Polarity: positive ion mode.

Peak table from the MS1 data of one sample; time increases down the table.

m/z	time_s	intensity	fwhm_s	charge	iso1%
425.088	238	1.5e2	3	1	24
811.139	238	1.5e2	2	1	40
611.160	238	1.3e2	3	-	-
433.116	238	1.2e2	3	-	-
810.131	238	1.1e2	3	-	-
409.114	238	1.1e2	3	-	-
386.124	238	9.0e1	3	-	-
1197.244	238	5.5e1	3	-	-
175.048	238	4.3e1	4	-	-
781.161	238	4.5e1	4	-	-
341.142	239	8.6e1	4	-	-
530.218	239	8.1e1	2	-	-
338.014	239	5.5e1	3	-	-
538.195	239	1.5e2	3	-	-
141.964	240	9.4e1	37	-	-
225.153	241	7.3e1	3	-	-
354.124	241	4.2e1	3	-	-
788.222	243	4.1e1	2	-	-
130.013	248	5.6e1	26	-	-
207.070	249	6.4e1	7	-	-
154.991	249	5.0e1	7	-	-
355.118	249	3.9e1	6	-	-
200.098	250	7.9e1	4	-	-
104.037	250	5.7e1	3	-	-
218.111	250	1.1e2	4	-	-
193.056	251	9.3e1	3	1	17
154.997	251	4.1e1	6	-	-
813.313	252	4.6e1	3	-	-
648.080	255	6.6e1	3	1	45
434.111	255	6.4e1	3	-	-
162.060	255	1.3e2	4	-	-
127.043	255	7.2e1	4	-	-
231.056	256	1.1e2	4	-	-
699.173	256	8.1e1	2	-	-
305.129	256	4.7e1	3	-	-
361.097	256	4.2e1	4	-	-
417.072	256	1.0e2	3	1	33
376.050	256	9.5e1	3	-	-
154.993	257	4.1e1	6	-	-
449.110	258	1.8e2	3	-	-
237.197	260	9.9e1	4	-	-
235.627	260	1.6e2	2	-	-
575.176	261	1.3e2	3	1	35
772.261	261	4.2e1	4	-	-
186.962	263	8.3e1	48	-	-
443.299	264	1.7e2	3	1	22
534.996	266	7.9e1	4	-	-
240.073	266	7.1e1	3	-	-
402.123	266	6.2e1	4	-	-
536.000	266	5.7e1	4	-	-
118.037	266	4.6e1	3	-	-
536.997	266	4.0e1	3	-	-
130.069	266	1.8e2	3	-	-
421.019	266	1.1e2	3	-	-
452.038	266	1.0e2	2	-	-
206.056	266	9.8e1	3	-	-
205.048	266	9.0e1	4	-	-
558.191	266	8.8e1	3	-	-
877.199	266	8.6e1	3	-	-
177.054	266	6.9e1	3	-	-
398.112	266	5.6e1	3	-	-
102.017	269	4.8e1	26	-	-
225.154	273	1.6e2	3	-	-
440.117	273	1.4e2	3	-	-
826.303	273	5.5e1	2	-	-
189.134	273	5.2e1	3	-	-
141.964	275	8.6e1	10	1	11
528.060	276	1.5e2	3	1	38
674.111	276	1.3e2	4	-	-
1210.242	276	6.4e1	2	-	-
673.108	276	4.5e1	3	-	-
632.081	276	1.4e2	3	-	-
287.060	276	6.4e1	3	-	-
569.090	276	6.3e1	3	-	-
603.130	276	4.8e1	3	-	-
637.284	277	1.2e2	3	-	-
653.285	277	5.3e1	3	-	-
651.268	277	4.1e1	5	-	-
635.272	278	1.2e2	4	1	39
653.276	278	6.2e1	3	-	-
503.194	279	1.7e2	3	-	-
311.137	279	4.8e1	3	-	-
538.227	279	3.9e1	3	-	-
182.985	280	5.1e1	8	-	-
219.106	281	1.0e2	2	-	-
158.008	281	1.2e2	59	-	-
540.245	281	4.2e1	4	-	-
374.149	283	7.1e1	3	-	-
512.207	283	5.9e1	5	-	-
410.034	283	4.6e1	2	-	-
154.996	284	4.2e1	6	-	-
141.964	285	9.3e1	36	-	-
111.986	285	3.9e1	4	-	-
154.992	286	4.8e1	3	-	-
441.138	287	1.5e2	3	-	-
355.120	287	9.6e1	3	-	-
457.115	287	5.7e1	4	-	-
436.185	288	1.0e2	3	-	-
457.121	288	5.7e1	4	1	34
155.074	288	4.2e1	3	-	-
154.997	290	3.9e1	3	-	-
350.011	292	1.2e2	2	-	-
757.168	292	6.8e1	2	-	-
392.047	292	1.7e2	4	-	-
1414.233	292	1.4e2	3	-	-
379.046	292	1.3e2	3	-	-
719.109	292	1.2e2	4	1	48
426.165	292	1.2e2	3	1	20
1073.152	292	1.0e2	4	-	-
545.129	292	8.7e1	5	-	-
738.081	292	8.0e1	4	-	-
229.981	292	7.7e1	9	-	-
503.120	292	7.4e1	3	-	-
369.100	292	6.9e1	3	-	-
665.148	292	6.8e1	4	-	-
803.130	292	6.7e1	3	-	-
547.145	292	6.5e1	3	-	-
601.064	292	5.9e1	4	-	-
440.017	292	4.0e1	5	-	-
679.146	293	1.9e2	3	1	67
517.135	293	1.7e2	4	1	40
1385.277	293	1.6e2	3	1	68
363.074	293	1.5e2	4	-	-
633.108	293	1.4e2	3	1	31
987.198	293	1.3e2	3	-	-
383.112	293	1.1e2	3	-	-
207.296	293	9.6e1	2	-	-
394.026	293	9.2e1	5	-	-
619.073	293	8.9e1	4	-	-
665.134	293	8.1e1	4	-	-
739.086	293	7.9e1	4	-	-
413.018	293	7.9e1	5	-	-
327.077	293	7.6e1	4	1	21
663.125	293	6.4e1	3	1	62
1413.235	293	6.2e1	3	-	-
541.114	293	6.0e1	3	-	-
696.165	293	5.1e1	3	-	-
1061.146	293	4.3e1	3	-	-
1059.141	293	8.8e1	3	-	-
412.015	293	7.9e1	4	-	-
351.020	293	7.7e1	6	-	-
733.092	293	6.4e1	3	-	-
655.212	293	5.0e1	3	-	-
367.019	293	4.2e1	6	-	-
815.154	294	1.0e2	3	-	-
147.049	294	7.2e1	3	-	-
419.156	294	5.0e1	3	-	-
450.198	295	1.9e2	3	-	-
457.115	295	1.1e2	4	-	-
179.074	295	8.9e1	3	-	-
257.110	295	8.8e1	4	-	-
442.141	295	8.4e1	3	-	-
472.068	295	7.8e1	2	-	-
473.073	295	6.2e1	3	-	-
469.186	295	4.7e1	4	-	-
251.192	296	5.7e1	5	-	-
561.162	297	1.1e2	3	-	-
363.077	297	1.2e2	4	-	-
327.072	297	5.0e1	3	-	-
355.074	297	4.1e1	4	-	-
365.051	298	1.4e2	10	-	-
379.049	298	1.2e2	4	-	-
339.074	298	1.0e2	4	-	-
372.129	298	8.1e1	3	-	-
394.007	298	7.9e1	3	-	-
517.132	298	7.4e1	4	-	-
679.153	298	5.0e1	4	-	-
1181.279	301	5.7e1	3	-	-
538.231	302	5.4e1	3	-	-
341.143	303	6.3e1	4	-	-
154.996	304	5.1e1	7	-	-
182.195	305	1.1e2	3	-	-
335.065	306	6.7e1	4	-	-
154.993	306	4.9e1	14	-	-
207.145	306	4.3e1	3	-	-
559.204	307	7.2e1	4	-	-
612.112	307	5.7e1	4	-	-
541.191	307	4.4e1	3	-	-
102.018	307	5.8e1	13	-	-
237.119	311	9.1e1	4	-	-
518.034	311	4.8e1	4	-	-
400.146	311	4.6e1	3	-	-
222.102	312	1.0e2	4	-	-
238.101	312	6.7e1	4	-	-
384.156	312	5.8e1	4	-	-
186.962	318	9.8e1	31	-	-
487.126	319	4.8e1	5	-	-
237.115	320	9.8e1	5	-	-
237.118	320	8.4e1	4	-	-
839.330	321	5.0e1	3	-	-
154.991	323	5.6e1	7	-	-
502.178	323	5.2e1	4	-	-
102.018	324	5.7e1	28	-	-
207.071	325	1.3e2	5	-	-
610.211	325	9.7e1	4	-	-
559.170	325	6.3e1	4	-	-
615.165	325	4.9e1	5	-	-
624.223	326	9.2e1	4	1	33
692.102	326	5.3e1	3	-	-
1207.330	326	4.5e1	3	-	-
